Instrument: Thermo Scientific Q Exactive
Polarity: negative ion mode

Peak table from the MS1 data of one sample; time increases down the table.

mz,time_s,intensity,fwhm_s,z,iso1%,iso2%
241.001,65,1.6e5,8,-,-,-
300.968,66,1.9e5,56,-,-,-
239.059,66,1.3e5,13,-,-,-
146.966,69,5.0e5,4,-,-,-
124.984,69,4.4e5,4,-,-,-
356.171,69,2.2e5,49,-,-,-
103.015,69,2.1e5,3,-,-,-
183.037,69,1.8e5,4,-,-,-
303.997,69,1.2e5,5,-,-,-
134.047,71,8.3e5,14,-,-,-
116.071,71,5.3e5,16,1,6,-
143.071,71,2.3e5,20,-,-,-
111.020,71,1.9e5,18,-,-,-
171.102,71,1.9e5,20,1,10,-
169.087,71,1.8e5,19,1,10,-
151.040,71,1.6e5,18,-,-,-
115.040,72,6.9e5,22,1,6,-
157.087,72,1.9e5,19,1,11,-
74.024,72,1.2e5,7,-,-,-
150.002,72,1.2e5,20,-,-,-
129.092,72,1.6e5,76,-,-,-
208.934,81,4.9e5,45,-,-,-
210.931,83,1.9e5,45,-,-,-
293.176,87,6.9e5,54,-,-,-
221.104,97,1.2e5,81,1,12,-
235.953,102,3.9e5,49,-,-,-
95.952,102,1.8e5,56,-,-,-
250.981,102,1.9e5,46,-,-,-
196.994,108,3.1e5,44,-,-,-
154.947,110,1.8e5,50,-,-,-
172.958,111,3.4e5,49,-,-,-
207.994,114,2.0e5,12,2,20,-
300.140,115,1.2e5,10,2,43,-
272.119,116,1.3e5,7,-,-,-
307.129,117,2.1e5,9,2,34,-
222.093,117,2.1e5,7,-,-,-
498.929,117,1.9e5,10,-,-,-
221.085,117,1.5e5,7,2,24,-
281.132,117,1.2e5,7,-,-,-
259.111,117,7.2e5,6,2,22,-
500.101,117,3.3e5,9,1,25,-
268.041,117,2.8e5,8,2,31,-
98.949,117,2.6e5,14,-,-,-
489.277,117,2.6e5,10,1,34,-
301.093,117,2.3e5,6,2,39,-
199.996,117,1.9e5,10,-,-,-
258.103,117,1.9e5,7,2,25,-
302.137,118,2.1e5,7,-,-,-
228.010,118,1.3e5,9,-,-,-
300.939,119,1.8e5,11,-,-,-
295.129,119,5.5e5,7,2,35,-
505.226,119,1.3e5,9,1,32,-
217.976,120,8.8e5,13,-,-,-
308.137,120,8.5e5,7,2,36,-
288.122,120,7.3e5,7,2,32,-
321.043,120,5.3e5,13,1,15,5
287.114,120,3.0e5,7,2,30,-
300.122,120,2.2e5,7,2,35,-
307.111,120,3.2e5,10,2,30,-
220.968,120,2.0e5,12,-,-,-
243.033,120,1.8e5,11,-,-,-
289.130,120,7.8e5,7,2,32,-
281.626,120,3.2e5,6,-,-,-
295.613,120,2.2e5,9,-,-,-
218.979,121,2.2e5,11,-,-,-
215.997,121,1.4e5,14,-,-,-
474.285,122,4.9e5,9,1,17,-
290.083,122,3.5e5,6,-,-,-
201.022,122,2.9e5,12,-,-,-
294.122,122,2.0e5,17,-,-,-
302.119,122,1.9e5,12,-,-,-
282.121,122,1.3e5,6,2,29,-
288.104,122,1.3e5,10,2,28,-
563.255,122,1.3e5,5,1,27,-
316.134,122,9.3e5,9,2,34,-
265.148,122,9.0e5,8,1,12,5
315.127,122,6.9e5,6,2,35,-
295.111,122,6.9e5,9,-,-,-
309.127,122,6.2e5,11,2,32,-
216.994,122,5.9e5,6,2,21,-
485.282,122,4.8e5,9,1,32,-
303.127,122,4.4e5,9,2,37,-
315.109,122,2.6e5,9,2,31,-
294.104,122,2.3e5,7,2,33,-
481.298,122,1.9e5,9,1,29,-
266.101,122,1.9e5,7,-,-,-
497.184,122,1.7e5,10,1,28,-
317.142,122,1.6e5,7,-,-,-
309.174,122,1.6e5,8,-,-,-
465.304,122,1.2e5,9,-,-,-
230.090,122,1.2e5,5,-,-,-
339.199,122,4.8e5,7,1,21,-
310.135,122,3.1e5,9,-,-,-
307.064,122,2.3e5,10,1,17,-
267.098,122,1.7e5,7,-,-,-
289.122,122,1.6e5,9,2,29,-
301.129,123,5.9e5,10,-,-,-
267.109,123,4.6e5,6,2,21,-
280.040,123,4.0e5,6,2,23,-
250.145,123,4.3e5,10,-,-,-
239.997,123,2.6e5,15,-,-,-
311.143,123,1.8e5,8,-,-,-
282.056,123,1.3e5,6,2,32,-
249.149,124,1.3e5,8,-,-,-
297.153,125,5.2e5,7,1,19,6
302.101,125,2.2e5,13,-,-,-
224.062,125,2.2e5,6,2,24,-
535.271,125,1.9e5,8,-,-,-
301.645,125,1.3e5,5,2,40,-
316.116,125,3.5e5,12,2,35,-
537.324,125,1.9e5,7,-,-,-
301.112,125,1.4e5,8,-,-,-
653.300,125,1.2e5,6,-,-,-
299.629,125,2.5e5,6,-,-,-
246.075,126,5.7e5,6,2,23,-
283.110,126,2.0e5,7,-,-,-
268.106,126,1.7e5,7,-,-,-
323.124,126,3.8e5,7,2,33,-
297.628,126,3.0e5,12,-,-,-
318.011,126,1.2e5,6,2,42,-
304.135,127,2.7e5,7,2,31,-
230.997,127,2.0e5,12,-,-,-
497.293,127,2.6e5,8,1,31,-
263.583,127,2.2e5,5,2,32,-
105.920,127,1.6e5,9,-,-,-
553.319,127,1.5e5,11,1,37,-
243.992,128,6.3e5,13,1,10,-
865.501,128,5.6e5,7,1,58,-
324.132,128,5.0e5,8,2,38,-
321.174,128,4.6e5,6,1,17,-
230.013,128,2.2e5,9,-,-,-
315.196,128,1.7e5,6,-,-,-
839.486,128,1.4e5,6,1,59,-
223.134,128,5.3e5,7,-,-,-
294.627,128,2.3e5,6,-,-,-
471.149,128,2.1e5,7,1,28,-
96.960,128,1.9e5,2,-,-,-
301.590,128,1.2e5,5,-,-,-
380.104,128,1.6e5,4,-,-,-
247.082,129,5.1e5,6,2,24,-
287.619,129,2.9e5,5,-,-,-
297.127,129,8.6e5,17,-,-,-
268.997,129,2.4e5,10,-,-,-
284.606,129,2.0e5,6,-,-,-
761.216,129,1.7e5,5,1,37,-
318.132,129,1.4e5,13,-,-,-
311.124,129,1.4e5,12,-,-,-
280.612,129,9.6e5,6,2,38,-
290.083,129,5.3e5,6,2,28,-
269.212,129,1.8e5,5,1,20,-
560.235,129,1.7e5,6,1,38,-
495.278,129,1.4e5,12,-,-,-
221.118,129,1.2e5,6,-,-,-
373.180,130,2.9e5,5,1,30,-
434.238,130,1.8e5,5,-,-,-
229.181,130,1.7e5,5,-,-,-
259.969,130,1.2e5,16,-,-,-
217.017,130,2.4e5,8,-,-,-
562.251,130,1.3e5,5,-,-,-
239.013,130,9.9e5,8,1,10,-
303.109,130,9.3e5,7,-,-,-
257.176,130,3.5e5,5,1,18,-
281.620,130,2.9e5,5,2,41,-
229.958,130,2.8e5,16,-,-,-
277.598,130,1.9e5,6,2,42,-
183.175,130,1.9e5,5,-,-,-
430.205,131,1.4e5,5,-,-,-
551.267,132,2.7e5,7,1,33,-
293.612,132,4.3e5,11,2,30,-
203.002,132,3.4e5,8,-,-,-
209.118,132,2.5e5,5,1,12,-
225.133,132,1.5e5,4,-,-,-
248.080,132,9.7e5,5,2,25,-
307.627,132,6.4e5,8,2,31,-
303.610,132,2.8e5,8,-,-,-
241.072,132,1.4e5,6,-,-,-
497.167,132,1.3e5,5,-,-,-
224.997,132,1.2e5,8,-,-,-
304.117,133,3.7e5,15,-,-,-
315.624,133,2.2e5,10,2,36,-
317.124,133,2.1e5,17,-,-,-
451.273,133,1.8e5,5,1,28,-
207.102,133,1.4e5,6,-,-,-
356.190,133,1.2e5,7,-,-,-
354.174,133,1.3e5,5,-,-,-
281.575,133,1.2e5,6,-,-,-
239.129,133,2.4e5,6,1,16,-
309.606,134,1.4e5,6,2,31,-
304.618,134,1.2e5,17,-,-,-
365.139,134,1.3e5,9,-,-,-
513.288,135,3.2e5,10,1,31,-
299.611,135,2.4e5,10,2,26,-
475.180,135,3.8e5,7,1,27,-
269.131,135,1.5e5,8,-,-,-
95.980,135,1.3e5,21,-,-,-
221.083,136,3.6e5,6,2,20,-
291.124,136,1.4e5,6,2,38,-
301.627,136,4.7e5,8,2,34,-
308.635,137,6.8e5,8,2,37,-
181.087,137,2.5e5,7,-,-,-
430.332,137,1.3e5,5,-,-,-
137.024,138,1.6e5,6,-,-,-
246.007,138,8.5e5,14,1,9,-
277.145,138,3.0e5,8,-,-,-
527.268,138,1.8e5,11,1,37,-
343.170,138,1.7e5,5,-,-,-
473.164,138,7.2e5,6,1,20,-
300.619,138,4.8e5,18,-,-,-
769.502,138,3.7e5,5,1,48,17
394.332,138,1.9e5,4,-,-,-
416.317,138,1.8e5,5,-,-,-
232.023,138,1.4e5,4,-,-,-
426.301,138,1.3e5,4,-,-,-
638.286,138,1.2e5,7,-,-,-
396.348,139,5.0e5,5,1,26,-
525.252,139,3.2e5,6,-,-,-
275.593,139,2.4e5,4,-,-,-
650.278,139,2.1e5,9,-,-,-
171.012,139,1.7e5,5,-,-,-
367.357,139,1.5e5,5,-,-,-
402.300,139,1.4e5,4,-,-,-
309.643,139,1.2e5,8,-,-,-
276.127,139,1.2e5,4,-,-,-
543.262,139,1.2e5,7,-,-,-
96.960,139,2.4e5,6,-,-,-
691.329,139,2.4e5,7,1,47,-
360.200,139,2.3e5,4,1,27,-
324.114,139,1.5e5,12,2,49,-
255.212,139,5.2e5,5,1,17,-
473.257,139,2.4e5,4,1,24,-
93.034,139,1.9e5,24,-,-,-
382.332,139,1.6e5,4,-,-,-
313.218,139,1.6e5,4,-,-,-
386.199,139,1.2e5,4,-,-,-
365.341,140,7.7e5,6,1,27,-
423.220,140,4.7e5,4,1,28,-
339.217,140,3.4e5,5,-,-,-
363.327,140,2.5e5,4,1,26,-
368.316,140,2.4e5,5,-,-,-
339.327,140,1.5e5,5,-,-,-
325.217,140,3.3e5,9,-,-,-
392.316,140,2.0e5,6,-,-,-
275.148,140,1.3e5,5,-,-,-
285.186,140,1.3e5,5,-,-,-
263.130,140,5.3e5,7,-,-,-
323.188,140,1.8e5,4,-,-,-
167.071,140,1.2e5,4,-,-,-
153.981,141,8.8e5,4,-,-,-
312.132,141,3.8e5,5,2,28,-
225.113,141,3.1e5,7,-,-,-
465.267,141,2.7e5,4,-,-,-
276.103,141,1.5e5,5,-,-,-
723.477,141,1.2e5,10,-,-,-
168.066,141,1.2e5,5,-,-,-
357.279,141,8.6e5,5,-,-,-
285.596,141,4.4e5,6,-,-,-
169.087,141,2.8e5,6,-,-,-
348.141,141,2.8e5,4,-,-,-
328.429,141,2.6e5,3,-,-,-
222.113,141,1.6e5,4,-,-,-
614.207,141,1.4e5,7,-,-,-
230.199,141,1.2e5,4,-,-,-
311.295,141,8.3e5,5,1,22,-
657.488,141,5.4e5,4,1,56,-
363.209,141,4.6e5,5,1,29,31
337.310,141,3.5e5,5,-,-,-
337.167,141,1.5e5,4,-,-,-
458.156,141,1.3e5,3,-,-,-
333.279,141,5.0e5,5,1,32,-
316.632,141,3.9e5,3,-,-,-
348.159,141,3.5e5,7,-,-,-
345.243,141,3.4e5,4,-,-,-
306.242,141,3.2e5,4,-,-,-
665.314,141,3.1e5,7,-,-,-
305.625,141,2.7e5,6,-,-,-
577.425,141,1.8e5,2,-,-,-
134.894,141,1.4e5,3,-,-,-
601.425,141,1.4e5,3,-,-,-
322.184,142,8.3e5,5,-,-,-
229.196,142,5.5e5,5,-,-,-
269.139,142,4.5e5,6,-,-,-
358.283,142,2.5e5,4,-,-,-
639.293,142,1.9e5,4,-,-,-
372.184,142,1.7e5,3,-,-,-
413.127,142,1.5e5,2,-,-,-
473.281,142,7.0e5,8,-,-,-
320.168,142,5.4e5,5,-,-,-
283.191,142,4.1e5,4,-,-,-
637.282,142,3.6e5,9,-,-,-
199.097,142,3.1e5,4,-,-,-
425.236,142,2.9e5,4,-,-,-
659.503,142,2.8e5,4,1,61,-
441.267,142,2.8e5,3,-,-,-
355.166,142,2.7e5,4,-,-,-
255.992,142,2.4e5,3,-,-,-
512.267,142,2.4e5,8,-,-,-
563.410,142,2.4e5,3,-,-,-
291.196,142,2.1e5,5,-,-,-
283.146,142,2.0e5,2,-,-,-
344.243,142,1.7e5,2,-,-,-
319.263,142,1.7e5,2,-,-,-
509.292,142,1.6e5,4,-,-,-
456.048,142,1.5e5,2,-,-,-
270.138,142,1.5e5,3,-,-,-
73.249,142,1.3e5,3,-,-,-
295.263,142,1.0e6,5,-,-,-
632.476,142,1.0e6,4,-,-,-
379.251,142,9.5e5,6,-,-,-
611.504,142,8.7e5,4,1,47,-
480.278,142,8.2e5,5,-,-,-
468.120,142,7.4e5,4,2,51,-
613.519,142,6.3e5,4,1,45,-
399.220,142,5.9e5,5,-,-,-
457.153,142,3.9e5,5,-,-,-
286.272,142,3.2e5,5,-,-,-
257.217,142,2.8e5,4,-,-,-
350.175,142,2.8e5,4,-,-,-
96.960,142,2.6e5,4,-,-,-
287.202,142,2.5e5,4,-,-,-
245.154,142,2.0e5,3,-,-,-
263.632,142,2.0e5,5,-,-,-
80.965,142,2.0e5,2,-,-,-
175.149,142,1.9e5,5,-,-,-
590.209,142,1.7e5,1,-,-,-
565.425,142,1.7e5,3,-,-,-
577.232,142,1.6e5,3,-,-,-
281.401,143,6.9e5,2,-,-,-
630.460,143,6.3e5,3,-,-,-
539.409,143,5.1e5,4,-,-,-
317.248,143,4.5e5,6,-,-,-
335.653,143,3.1e5,5,-,-,-
370.169,143,2.8e5,3,-,-,-
519.440,143,2.7e5,4,-,-,-
569.278,143,2.4e5,4,-,-,-
358.169,143,2.3e5,3,-,-,-
342.177,143,2.0e5,2,-,-,-
295.774,143,1.8e5,3,-,-,-
235.286,143,1.4e5,2,-,-,-
609.488,143,7.7e5,4,-,-,-
538.397,143,1.8e5,2,-,-,-
182.045,143,7.4e5,9,-,-,-
316.236,143,3.8e5,3,-,-,-
341.269,143,3.8e5,6,-,-,-
302.052,143,3.0e5,3,-,-,-
589.517,143,2.8e5,2,-,-,-
339.209,143,2.5e5,2,-,-,-
439.252,143,2.2e5,4,-,-,-
138.056,143,2.1e5,2,-,-,-
402.231,143,2.1e5,4,-,-,-
634.282,143,2.0e5,2,-,-,-
520.444,143,1.9e5,2,-,-,-
545.278,143,1.7e5,11,-,-,-
303.397,144,9.6e5,2,1,24,-
568.538,144,5.4e5,3,-,-,-
397.204,144,4.3e5,5,-,-,-
304.064,144,3.4e5,5,3,69,-
515.409,144,3.1e5,3,-,-,-
481.281,144,2.7e5,4,-,-,-
509.257,144,2.5e5,5,-,-,-
540.412,144,2.2e5,3,-,-,-
393.240,144,1.8e5,6,-,-,-
249.185,144,5.1e5,6,-,-,-
289.217,144,3.9e5,5,-,-,-
576.230,144,3.6e5,5,-,-,-
271.145,144,3.6e5,1,-,-,-
82.954,144,2.5e5,2,-,-,-
355.166,144,2.1e5,2,-,-,-
421.298,144,2.0e5,5,-,-,-
259.234,144,1.8e5,4,-,-,-
561.488,144,1.0e6,3,1,45,-
581.457,144,9.7e5,4,1,35,-
335.151,144,7.9e5,4,-,-,-
377.235,144,5.1e5,5,-,-,-
293.248,144,4.1e5,5,-,-,-
610.491,144,3.6e5,3,-,-,-
239.107,144,3.5e5,5,-,-,-
491.409,144,3.5e5,3,-,-,-
529.283,144,3.4e5,14,-,-,-
517.425,144,3.0e5,2,-,-,-
302.387,144,2.9e5,1,-,-,-
381.058,144,2.7e5,5,-,-,-
592.363,144,2.7e5,3,-,-,-
296.267,144,2.4e5,4,-,-,-
321.171,144,2.3e5,4,-,-,-
327.959,145,9.8e5,5,-,-,-
294.619,145,9.6e5,8,2,37,-
447.251,145,4.4e5,3,-,-,-
303.607,145,4.2e5,5,-,-,-
309.170,145,3.2e5,5,-,-,-
143.071,145,2.4e5,4,-,-,-
380.255,145,2.3e5,4,-,-,-
295.228,145,2.0e5,3,-,-,-
291.233,145,1.8e5,8,-,-,-
261.631,145,1.5e5,5,-,-,-
557.456,145,8.5e5,5,1,43,-
135.118,145,4.9e5,4,-,-,-
537.394,145,4.8e5,4,-,-,-
566.523,145,4.4e5,4,-,-,-
349.167,145,2.9e5,7,-,-,-
487.342,145,2.9e5,5,-,-,-
